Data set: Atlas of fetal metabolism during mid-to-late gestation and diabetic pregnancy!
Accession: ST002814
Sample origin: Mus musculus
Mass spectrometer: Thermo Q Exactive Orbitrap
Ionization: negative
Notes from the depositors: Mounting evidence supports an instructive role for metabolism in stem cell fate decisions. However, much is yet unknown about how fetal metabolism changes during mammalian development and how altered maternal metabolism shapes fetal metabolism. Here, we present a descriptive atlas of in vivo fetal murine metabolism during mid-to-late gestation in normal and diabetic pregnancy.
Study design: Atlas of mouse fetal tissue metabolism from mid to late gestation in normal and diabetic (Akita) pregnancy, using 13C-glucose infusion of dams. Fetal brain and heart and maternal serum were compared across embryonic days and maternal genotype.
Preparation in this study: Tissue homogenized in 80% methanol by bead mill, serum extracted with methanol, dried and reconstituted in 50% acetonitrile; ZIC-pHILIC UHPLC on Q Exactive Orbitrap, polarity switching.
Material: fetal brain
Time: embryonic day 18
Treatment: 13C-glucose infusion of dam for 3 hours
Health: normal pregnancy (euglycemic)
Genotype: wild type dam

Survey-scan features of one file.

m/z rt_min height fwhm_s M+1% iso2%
459.0636 9.94 4.5e4 13 - -
443.0956 9.94 4.4e4 22 - -
521.0180 9.94 4.1e4 16 - -
341.0285 9.94 3.9e4 16 - -
156.0285 9.94 3.4e4 19 - -
155.0439 9.94 3.2e4 25 - -
226.0341 9.94 3.0e4 16 - -
408.0875 9.94 2.0e4 16 - -
381.0590 9.94 2.0e4 19 - -
428.0956 9.94 2.0e4 19 - -
182.9778 9.94 1.9e4 85 - -
241.0815 9.94 1.6e4 16 - -
288.0822 9.99 9.0e4 22 - -
168.9795 9.99 8.9e4 19 - -
347.0456 9.99 6.3e4 19 - -
706.0985 9.99 4.7e4 13 - -
325.0512 9.99 3.9e4 19 - -
341.0370 9.99 3.2e4 16 - -
445.0221 9.99 3.0e4 16 - -
182.9457 9.99 2.9e4 35 - -
249.1482 9.99 2.3e4 84 - -
322.0426 9.99 1.9e4 13 - -
145.1216 9.99 1.9e4 511 - -
123.9004 9.99 1.6e4 104 - -
182.9758 9.99 1.5e4 32 - -
423.9911 9.99 1.4e4 13 - -
163.0597 9.99 1.3e4 29 - -
190.0341 10.05 1.9e5 19 - -
338.0643 10.05 4.1e4 19 - -
330.0210 10.05 3.4e4 32 - -
505.0741 10.05 1.9e4 16 - -
141.0903 10.05 1.2e4 336 - -
228.2036 10.05 1.1e4 16 - -
182.9342 10.10 6.8e4 19 - -
593.1557 10.10 6.7e4 13 - -
211.9950 10.10 4.7e4 19 - -
915.2316 10.10 4.1e4 16 - -
937.2128 10.10 3.5e4 13 - -
387.0430 10.10 3.4e4 19 - -
144.0285 10.10 2.2e4 19 - -
618.5365 10.10 1.8e4 19 - -
269.2475 10.10 1.5e4 337 - -
125.0339 10.10 1.1e4 140 - -
106.9420 10.10 1.1e4 33 - -
271.0559 10.16 1.5e5 19 - -
306.0656 10.16 1.4e5 16 21 -
667.0612 10.16 1.2e5 16 38 51
569.5486 10.16 5.3e4 22 78 -
259.0117 10.16 4.5e4 22 - -
380.0130 10.16 4.4e4 29 - -
152.7866 10.16 2.2e4 13 - -
580.5390 10.16 2.0e4 16 - -
114.9563 10.16 1.5e4 150 - -
853.2079 10.16 1.5e4 13 - -
167.0522 10.16 9.4e3 16 - -
731.0991 10.21 1.2e5 23 26 -
254.9804 10.21 6.4e4 23 - -
655.1067 10.21 6.3e4 19 28 -
318.0925 10.21 6.2e4 19 - -
205.0337 10.21 5.0e4 23 - -
393.0774 10.21 5.0e4 16 - -
649.0932 10.21 4.9e4 19 34 -
611.1933 10.21 4.6e4 19 - -
822.2288 10.21 4.3e4 19 - -
611.1823 10.21 3.5e4 22 - -
293.5327 10.21 2.7e4 19 - -
333.0265 10.21 2.5e4 16 - -
829.0740 10.21 2.4e4 19 - -
329.0264 10.21 2.0e4 19 - -
752.1598 10.21 1.8e4 16 - -
304.0601 10.21 1.8e4 16 - -
747.0670 10.21 1.8e4 16 - -
200.9847 10.21 1.7e4 29 - -
807.0948 10.21 1.6e4 16 - -
623.1235 10.21 1.5e4 13 - -
113.0339 10.21 1.5e4 521 - -
281.2474 10.21 1.1e4 143 - -
100.0023 10.21 1.0e4 123 - -
145.0125 10.21 9.6e3 26 - -
535.0815 10.26 2.2e5 22 45 -
588.0719 10.26 1.9e5 19 22 -
744.0804 10.26 9.7e4 19 27 -
175.9970 10.26 7.6e4 16 - -
371.5365 10.26 6.0e4 19 - -
275.0870 10.26 5.4e4 16 - -
753.0796 10.26 3.0e4 23 - -
184.0598 10.26 2.7e4 77 - -
140.0699 10.26 2.7e4 74 - -
148.0316 10.26 1.1e4 85 - -
204.9974 10.31 1.2e5 32 - -
610.1098 10.31 1.0e5 16 - -
201.1342 10.31 7.7e4 23 - -
351.0551 10.31 5.3e4 19 - -
210.9708 10.31 5.0e4 19 - -
304.0773 10.31 4.2e4 13 - -
714.2410 10.31 3.6e4 16 - -
288.9486 10.31 3.2e4 19 - -
262.9520 10.31 2.7e4 16 - -
304.5515 10.31 2.5e4 16 - -
281.0137 10.31 2.4e4 16 - -
